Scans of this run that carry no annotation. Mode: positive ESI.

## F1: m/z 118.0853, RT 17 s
83.0469 = 3 | 100.0745 = 19 | 101.0584 = 41 | 118.0852 = 100

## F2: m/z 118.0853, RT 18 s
83.0474 = 3 | 100.0742 = 17 | 101.0582 = 37 | 118.0852 = 100

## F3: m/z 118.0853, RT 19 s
83.0468 = 2 | 100.0742 = 16 | 101.0581 = 37 | 118.0853 = 100

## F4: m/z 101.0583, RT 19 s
83.0473 = 13 | 101.0582 = 100

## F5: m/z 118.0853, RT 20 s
83.0475 = 2 | 100.0743 = 16 | 101.0585 = 35 | 102.0591 = 1 | 118.0852 = 100

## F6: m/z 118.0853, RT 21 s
83.0475 = 2 | 100.0741 = 12 | 101.0582 = 30 | 118.0851 = 100

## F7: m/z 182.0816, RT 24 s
83.9851 = 7 | 97.9678 = 31 | 98.9729 = 12 | 113.9642 = 27 | 115.9755 = 9 | 116.9708 = 9 | 116.9871 = 10 | 119.0199 = 8 | 119.0488 = 40 | 123.0424 = 61
125.0550 = 7 | 131.9820 = 8 | 136.0739 = 83 | 141.9582 = 70 | 159.9690 = 48 | 165.0543 = 100 | 177.9837 = 8 | 182.0792 = 95

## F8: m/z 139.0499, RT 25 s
79.0502 = 9 | 80.0467 = 4 | 98.9733 = 58 | 112.0340 = 8 | 120.0329 = 6 | 121.0376 = 35 | 122.0235 = 9 | 124.9895 = 5 | 134.9735 = 9 | 137.0509 = 13
139.0522 = 100

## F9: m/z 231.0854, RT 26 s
100.0748 = 16 | 102.0506 = 9 | 114.0949 = 11 | 116.9861 = 8 | 136.0744 = 10 | 144.9597 = 11 | 159.0390 = 14 | 166.0310 = 10 | 171.8306 = 12 | 173.8620 = 9
185.0888 = 9 | 195.0378 = 11 | 195.0831 = 12 | 200.0415 = 9 | 204.0216 = 13 | 213.1633 = 9 | 229.0339 = 11 | 231.0849 = 100

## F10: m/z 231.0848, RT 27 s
88.0714 = 5 | 100.0744 = 7 | 124.0859 = 6 | 130.9991 = 5 | 137.0449 = 10 | 162.0088 = 6 | 170.0383 = 6 | 184.1195 = 6 | 186.0395 = 5 | 187.9209 = 5
189.0128 = 7 | 192.9796 = 6 | 196.0592 = 7 | 204.0167 = 5 | 207.1388 = 12 | 216.1804 = 9 | 218.0365 = 5 | 231.0858 = 100

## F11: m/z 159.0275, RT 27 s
97.9519 = 8 | 98.9741 = 24 | 99.9755 = 7 | 113.0602 = 8 | 114.0601 = 10 | 116.9830 = 13 | 126.0247 = 12 | 134.9979 = 7 | 139.0178 = 6 | 141.9588 = 8
159.0293 = 100

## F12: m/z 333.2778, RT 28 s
133.1019 = 18 | 136.0593 = 12 | 181.0728 = 11 | 216.1066 = 12 | 236.0493 = 13 | 239.2356 = 13 | 247.0737 = 11 | 249.0800 = 12 | 252.1600 = 12 | 259.0790 = 13
269.2302 = 17 | 285.1252 = 11 | 287.2392 = 12 | 300.0255 = 9 | 306.9883 = 10 | 314.1515 = 10 | 331.2614 = 50 | 333.2752 = 100

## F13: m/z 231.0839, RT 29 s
84.9562 = 11 | 86.0946 = 8 | 90.9446 = 10 | 100.0725 = 14 | 128.0696 = 8 | 130.0939 = 11 | 165.0294 = 10 | 185.0468 = 8 | 186.1131 = 10 | 188.0641 = 10
189.0396 = 10 | 194.0873 = 17 | 209.0267 = 9 | 213.0065 = 10 | 213.1653 = 13 | 216.0683 = 10 | 228.8484 = 9 | 231.0854 = 100

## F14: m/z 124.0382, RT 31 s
78.0330 = 6 | 79.0495 = 5 | 84.9571 = 6 | 124.0384 = 100

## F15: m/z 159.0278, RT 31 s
88.0725 = 7 | 97.0269 = 10 | 98.0602 = 7 | 98.9753 = 47 | 99.0549 = 7 | 99.9404 = 6 | 104.0675 = 11 | 110.0081 = 9 | 114.0339 = 7 | 115.9793 = 8
118.9412 = 8 | 134.9384 = 7 | 138.0779 = 9 | 142.0878 = 15 | 142.1248 = 10 | 142.9601 = 10 | 144.9050 = 6 | 159.0283 = 100

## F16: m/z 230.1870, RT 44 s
86.9590 = 10 | 98.9729 = 8 | 100.0744 = 17 | 114.0888 = 5 | 121.0988 = 7 | 125.9840 = 8 | 143.1205 = 7 | 151.1184 = 9 | 169.1025 = 6 | 184.0693 = 6
189.9567 = 7 | 190.0416 = 7 | 195.0159 = 8 | 212.1001 = 6 | 213.1605 = 10 | 214.1502 = 5 | 223.0110 = 8 | 230.1876 = 100

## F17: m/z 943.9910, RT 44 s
189.0963 = 4 | 250.0326 = 3 | 307.1026 = 3 | 321.2074 = 3 | 532.9772 = 5 | 547.9085 = 3 | 647.0815 = 3 | 656.9785 = 4 | 689.2433 = 3 | 701.1957 = 3
706.1328 = 5 | 751.8521 = 5 | 768.0330 = 4 | 789.6269 = 3 | 793.6646 = 3 | 847.0771 = 3 | 882.0998 = 3 | 943.9936 = 100

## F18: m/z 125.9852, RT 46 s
84.9576 = 100 | 110.0238 = 7 | 116.9762 = 15 | 119.0074 = 18 | 125.9886 = 16

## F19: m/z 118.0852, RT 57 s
97.9914 = 9 | 98.9597 = 9 | 101.0616 = 10 | 113.0717 = 5 | 118.0856 = 100

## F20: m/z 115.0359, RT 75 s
87.0532 = 9 | 115.0375 = 100

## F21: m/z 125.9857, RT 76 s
84.9573 = 100 | 102.9698 = 14 | 110.0167 = 4 | 114.0118 = 5 | 124.0338 = 5

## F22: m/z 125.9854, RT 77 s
84.9582 = 100 | 102.9689 = 26

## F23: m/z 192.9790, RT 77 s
90.9459 = 9 | 100.9663 = 9 | 129.9724 = 9 | 131.0251 = 9 | 132.0992 = 8 | 134.9957 = 9 | 135.0463 = 8 | 145.8651 = 7 | 148.9899 = 31 | 149.9870 = 10
153.9811 = 8 | 164.9803 = 12 | 171.9990 = 11 | 173.9834 = 8 | 175.0328 = 8 | 182.0605 = 12 | 183.1127 = 9 | 192.9776 = 100

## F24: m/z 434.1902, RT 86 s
84.0442 = 5 | 105.0182 = 6 | 122.1556 = 6 | 137.0459 = 7 | 152.0527 = 6 | 158.0629 = 5 | 201.0703 = 8 | 206.0270 = 6 | 210.9365 = 6 | 220.1141 = 5
247.0022 = 5 | 272.1546 = 6 | 315.1169 = 6 | 339.2152 = 6 | 344.1726 = 7 | 392.1812 = 11 | 431.2633 = 7 | 434.1904 = 100

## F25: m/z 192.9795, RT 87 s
86.0947 = 20 | 109.0622 = 13 | 135.0511 = 14 | 136.0447 = 11 | 145.9907 = 11 | 146.9629 = 13 | 146.9829 = 12 | 148.9901 = 48 | 149.0484 = 14 | 162.0923 = 12
162.9923 = 14 | 164.9822 = 50 | 167.0326 = 11 | 168.0530 = 11 | 170.9756 = 14 | 174.9899 = 17 | 187.1642 = 16 | 192.9783 = 100

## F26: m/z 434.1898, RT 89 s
127.0398 = 4 | 137.0425 = 6 | 139.1200 = 4 | 201.0658 = 8 | 215.9858 = 4 | 269.0580 = 5 | 289.1723 = 6 | 308.2220 = 4 | 323.1664 = 9 | 336.1596 = 6
352.1539 = 5 | 384.8997 = 4 | 392.1325 = 4 | 416.1829 = 4 | 419.1958 = 4 | 426.6762 = 4 | 430.0284 = 4 | 434.1922 = 100

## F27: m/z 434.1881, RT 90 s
137.0454 = 10 | 138.0404 = 5 | 151.0857 = 4 | 155.0320 = 6 | 159.0574 = 8 | 169.0927 = 7 | 182.1301 = 4 | 233.1040 = 4 | 240.1690 = 5 | 263.1417 = 4
272.1449 = 6 | 306.1320 = 7 | 335.1663 = 4 | 364.2172 = 4 | 387.2589 = 4 | 416.1848 = 6 | 432.2456 = 4 | 434.1901 = 100

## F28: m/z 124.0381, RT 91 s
115.0084 = 8 | 124.0379 = 100

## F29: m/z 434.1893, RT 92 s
127.0877 = 7 | 137.0449 = 13 | 138.0454 = 6 | 159.0611 = 4 | 169.0989 = 11 | 183.1145 = 3 | 191.0304 = 2 | 201.0715 = 6 | 219.0814 = 3 | 235.0588 = 4
240.1783 = 3 | 272.1424 = 3 | 286.1098 = 2 | 300.0674 = 2 | 323.1581 = 5 | 324.1498 = 3 | 392.1745 = 3 | 434.1895 = 100

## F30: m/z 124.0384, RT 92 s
84.9543 = 6 | 102.9681 = 8 | 118.9998 = 3 | 124.0390 = 100

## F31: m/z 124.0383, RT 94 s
84.9582 = 10 | 94.0621 = 7 | 105.0425 = 4 | 124.0373 = 100

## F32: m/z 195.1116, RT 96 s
85.0640 = 7 | 86.0884 = 8 | 98.9715 = 11 | 109.9871 = 6 | 111.9808 = 6 | 123.0443 = 7 | 123.0686 = 7 | 127.0244 = 7 | 132.0441 = 8 | 135.0445 = 18
136.0438 = 10 | 153.9758 = 9 | 155.9785 = 10 | 165.9849 = 13 | 173.9803 = 23 | 174.1151 = 6 | 184.1322 = 6 | 195.1106 = 100

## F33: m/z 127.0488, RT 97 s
84.9596 = 29 | 102.9694 = 10 | 110.0217 = 16 | 114.9629 = 3 | 116.9728 = 6 | 127.0483 = 100

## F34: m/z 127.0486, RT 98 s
84.9567 = 17 | 97.0254 = 2 | 99.0786 = 2 | 101.0269 = 4 | 110.0235 = 12 | 116.9726 = 4 | 127.0488 = 100

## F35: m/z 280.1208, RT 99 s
86.0717 = 42 | 120.0722 = 40 | 130.0618 = 54 | 132.0073 = 37 | 136.0668 = 34 | 166.0724 = 83 | 167.0702 = 43 | 174.0996 = 47 | 188.0808 = 37 | 198.0904 = 47
200.1518 = 41 | 205.0846 = 48 | 206.0929 = 34 | 207.1838 = 50 | 215.1435 = 40 | 262.0878 = 46 | 278.1779 = 37 | 280.1168 = 100

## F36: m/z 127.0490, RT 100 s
84.9597 = 100 | 99.0389 = 48 | 116.9732 = 50 | 124.0306 = 57

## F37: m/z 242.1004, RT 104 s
95.0837 = 10 | 116.0693 = 8 | 144.0500 = 9 | 157.9606 = 9 | 160.9684 = 9 | 162.0653 = 10 | 164.0707 = 16 | 176.0720 = 10 | 179.0772 = 13 | 182.0402 = 8
192.1293 = 13 | 195.9667 = 9 | 197.1341 = 8 | 207.1521 = 8 | 222.0233 = 11 | 235.1548 = 9 | 238.8217 = 9 | 242.0970 = 100

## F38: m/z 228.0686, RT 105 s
83.0825 = 13 | 86.0814 = 16 | 133.0310 = 25 | 134.0333 = 22 | 137.0147 = 15 | 139.0466 = 15 | 140.0029 = 29 | 142.9819 = 15 | 168.1023 = 14 | 176.0298 = 17
181.0454 = 16 | 181.9523 = 15 | 183.0070 = 16 | 200.0643 = 15 | 209.0933 = 27 | 211.0763 = 14 | 212.0912 = 31 | 228.0699 = 100

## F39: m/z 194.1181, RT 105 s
100.9531 = 14 | 116.0691 = 13 | 119.0341 = 16 | 123.1151 = 13 | 133.0852 = 12 | 135.0427 = 35 | 136.0467 = 12 | 148.9876 = 27 | 150.0539 = 33 | 150.0984 = 11
160.1071 = 17 | 164.9887 = 35 | 167.9962 = 19 | 170.0672 = 15 | 174.1314 = 14 | 182.0377 = 15 | 192.1264 = 49 | 194.1202 = 100

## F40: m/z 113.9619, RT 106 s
90.9453 = 20 | 95.0485 = 7 | 108.9563 = 12 | 113.9613 = 100

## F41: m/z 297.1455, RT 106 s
86.0968 = 7 | 161.0585 = 9 | 162.0877 = 8 | 165.0535 = 8 | 192.0996 = 8 | 195.1187 = 10 | 209.1237 = 7 | 210.1076 = 10 | 212.1128 = 8 | 225.0846 = 7
234.1117 = 7 | 262.1116 = 7 | 275.1196 = 7 | 280.1150 = 9 | 295.1337 = 7 | 295.1687 = 12 | 295.1826 = 11 | 297.1476 = 100

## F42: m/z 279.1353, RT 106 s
98.0595 = 17 | 106.0473 = 17 | 116.0683 = 84 | 123.0821 = 16 | 136.0750 = 88 | 146.0662 = 16 | 151.1442 = 17 | 202.1090 = 18 | 215.0863 = 23 | 220.0894 = 20
233.0960 = 15 | 239.9915 = 16 | 256.9324 = 15 | 260.0890 = 15 | 260.1555 = 36 | 262.1455 = 16 | 263.2384 = 35 | 279.1373 = 100

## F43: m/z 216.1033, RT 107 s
93.0648 = 13 | 96.0408 = 11 | 102.9452 = 11 | 118.0881 = 11 | 121.0630 = 19 | 132.9556 = 19 | 133.9534 = 12 | 154.1024 = 11 | 155.0941 = 11 | 157.0402 = 15
160.0813 = 22 | 174.9694 = 11 | 192.1323 = 36 | 195.0946 = 17 | 199.0953 = 13 | 200.0873 = 11 | 212.0977 = 10 | 216.0997 = 100

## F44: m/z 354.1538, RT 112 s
86.0948 = 18 | 116.0668 = 25 | 147.0592 = 82 | 148.0569 = 11 | 152.0723 = 12 | 178.0695 = 14 | 195.0789 = 17 | 224.0864 = 70 | 225.0938 = 22 | 259.1137 = 12
263.2327 = 18 | 276.1401 = 14 | 279.0749 = 15 | 336.1424 = 36 | 337.1507 = 16 | 347.1967 = 12 | 352.1796 = 28 | 354.1515 = 100

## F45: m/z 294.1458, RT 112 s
84.0793 = 60 | 110.0728 = 36 | 116.0707 = 37 | 120.0667 = 37 | 121.0933 = 57 | 156.0351 = 39 | 156.0800 = 72 | 166.0524 = 55 | 218.1266 = 36 | 225.1243 = 47
243.1054 = 37 | 251.1080 = 41 | 276.1458 = 43 | 277.1258 = 100 | 278.1550 = 41 | 286.1119 = 40 | 289.8110 = 54 | 292.1231 = 43

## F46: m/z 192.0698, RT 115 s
98.0555 = 8 | 104.0535 = 41 | 121.0683 = 9 | 133.0336 = 16 | 144.0263 = 9 | 144.0667 = 100 | 146.0622 = 55 | 148.0207 = 9 | 150.0569 = 97 | 154.9599 = 9
159.0095 = 9 | 164.9796 = 8 | 172.0645 = 17 | 174.0569 = 29 | 174.9731 = 17 | 175.0618 = 9 | 181.0497 = 10 | 192.0668 = 53

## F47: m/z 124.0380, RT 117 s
99.9491 = 6 | 113.9642 = 12 | 124.0393 = 100

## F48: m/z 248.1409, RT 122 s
107.0841 = 8 | 123.0376 = 10 | 124.0874 = 11 | 130.0537 = 6 | 133.0455 = 8 | 149.1054 = 9 | 150.9684 = 6 | 160.0795 = 6 | 165.0537 = 7 | 170.0887 = 8
181.0728 = 8 | 184.1281 = 7 | 211.0987 = 6 | 224.0755 = 6 | 225.0999 = 8 | 229.1451 = 7 | 232.0934 = 7 | 248.1418 = 100

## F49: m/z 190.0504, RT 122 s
90.9478 = 6 | 96.0644 = 5 | 119.0613 = 8 | 127.0889 = 8 | 129.1102 = 11 | 130.9993 = 16 | 145.1090 = 8 | 148.9567 = 6 | 160.1116 = 7 | 162.9803 = 6
163.0712 = 6 | 167.9808 = 8 | 168.1217 = 9 | 169.0553 = 8 | 169.1165 = 6 | 171.0134 = 6 | 185.1254 = 9 | 190.0527 = 100

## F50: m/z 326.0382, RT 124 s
84.0806 = 16 | 116.0677 = 14 | 179.1265 = 16 | 213.1236 = 34 | 219.0474 = 13 | 233.0364 = 23 | 236.1408 = 18 | 246.0417 = 17 | 249.0582 = 13 | 260.0312 = 18
261.0350 = 33 | 262.1305 = 13 | 263.9999 = 13 | 279.9940 = 29 | 281.9892 = 13 | 282.1793 = 19 | 324.1551 = 41 | 326.0417 = 100

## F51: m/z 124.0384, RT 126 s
80.0476 = 5 | 84.9616 = 12 | 94.0310 = 8 | 113.9567 = 5 | 116.9724 = 4 | 124.0392 = 100

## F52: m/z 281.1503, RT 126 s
85.0637 = 12 | 96.0451 = 12 | 114.0674 = 14 | 147.0870 = 19 | 161.0703 = 12 | 175.0741 = 13 | 177.1287 = 11 | 180.0259 = 11 | 211.1470 = 12 | 213.0723 = 15
247.1418 = 11 | 248.0009 = 11 | 263.1534 = 14 | 268.1754 = 17 | 270.1911 = 15 | 271.0347 = 17 | 273.0261 = 12 | 281.1493 = 100

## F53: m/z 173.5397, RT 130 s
87.0999 = 10 | 88.0104 = 6 | 109.9680 = 10 | 133.0511 = 6 | 134.0625 = 8 | 137.9646 = 8 | 138.0081 = 7 | 139.0181 = 7 | 142.0103 = 6 | 144.0499 = 10
147.0156 = 12 | 148.0379 = 43 | 152.0075 = 8 | 161.0111 = 100 | 161.0473 = 15 | 162.0279 = 33 | 162.0544 = 22 | 170.0188 = 49

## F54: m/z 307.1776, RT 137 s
84.0792 = 70 | 86.0922 = 60 | 102.0533 = 57 | 112.0848 = 71 | 115.0707 = 46 | 116.0671 = 52 | 122.0290 = 65 | 130.0620 = 100 | 134.0991 = 57 | 157.0773 = 52
175.0881 = 68 | 180.0939 = 48 | 211.1425 = 54 | 261.0876 = 95 | 262.0949 = 49 | 263.2334 = 58 | 266.1443 = 66 | 286.1426 = 60

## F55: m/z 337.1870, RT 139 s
120.0778 = 25 | 147.1151 = 12 | 167.0165 = 14 | 219.1723 = 16 | 221.0786 = 15 | 228.0773 = 12 | 235.1011 = 15 | 239.1382 = 28 | 261.1605 = 14 | 276.1592 = 21
285.0983 = 17 | 286.1293 = 12 | 290.1399 = 18 | 315.1813 = 12 | 335.1336 = 12 | 335.1759 = 20 | 335.1991 = 17 | 337.1884 = 100

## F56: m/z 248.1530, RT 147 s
82.0638 = 6 | 84.0783 = 6 | 112.1092 = 12 | 119.0489 = 6 | 155.1175 = 31 | 156.1242 = 6 | 183.0954 = 5 | 197.1262 = 9 | 208.0832 = 5 | 211.1182 = 5
218.0560 = 5 | 225.0909 = 46 | 226.0964 = 9 | 227.1486 = 5 | 229.1994 = 15 | 230.2013 = 6 | 240.1400 = 7 | 248.1533 = 100

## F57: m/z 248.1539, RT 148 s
84.0794 = 8 | 119.0493 = 7 | 131.0470 = 5 | 133.0948 = 4 | 135.1029 = 4 | 155.1195 = 25 | 167.0983 = 5 | 197.1154 = 5 | 203.2189 = 7 | 208.0846 = 4
211.1179 = 5 | 214.0600 = 4 | 217.0917 = 4 | 225.0933 = 59 | 229.2039 = 15 | 239.1627 = 5 | 240.1423 = 10 | 248.1546 = 100

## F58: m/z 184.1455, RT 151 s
97.9668 = 5 | 112.0279 = 7 | 113.9628 = 8 | 114.1278 = 6 | 115.1279 = 5 | 131.0842 = 5 | 141.9586 = 16 | 142.0524 = 5 | 143.0792 = 5 | 144.0273 = 9
151.0484 = 8 | 156.0634 = 7 | 159.9676 = 19 | 162.9969 = 5 | 163.1178 = 8 | 176.0164 = 5 | 177.9880 = 8 | 184.1432 = 100

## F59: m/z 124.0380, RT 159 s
84.9565 = 3 | 106.0033 = 2 | 113.0598 = 6 | 115.9247 = 4 | 121.0635 = 4 | 124.0380 = 100

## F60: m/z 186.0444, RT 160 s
87.0470 = 14 | 107.0484 = 11 | 116.9871 = 12 | 121.0419 = 15 | 121.0667 = 65 | 126.0885 = 17 | 135.1121 = 7 | 146.0193 = 10 | 149.0578 = 96 | 151.0040 = 17
155.9703 = 8 | 162.9968 = 19 | 163.9423 = 9 | 168.9985 = 9 | 175.0070 = 8 | 176.0243 = 13 | 176.0429 = 16 | 186.0451 = 100

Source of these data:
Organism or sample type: Mus musculus
Acquired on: maXis
Extract: ethanol-water (9:1)
Health: NASH, adenomas, no IgA
Material: feces
Strain: C57Bl/6
Treatment: normal chow diet
Antibiotics: none
Time: 11 months
Method: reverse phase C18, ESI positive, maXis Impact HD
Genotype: Iga knockout
Title: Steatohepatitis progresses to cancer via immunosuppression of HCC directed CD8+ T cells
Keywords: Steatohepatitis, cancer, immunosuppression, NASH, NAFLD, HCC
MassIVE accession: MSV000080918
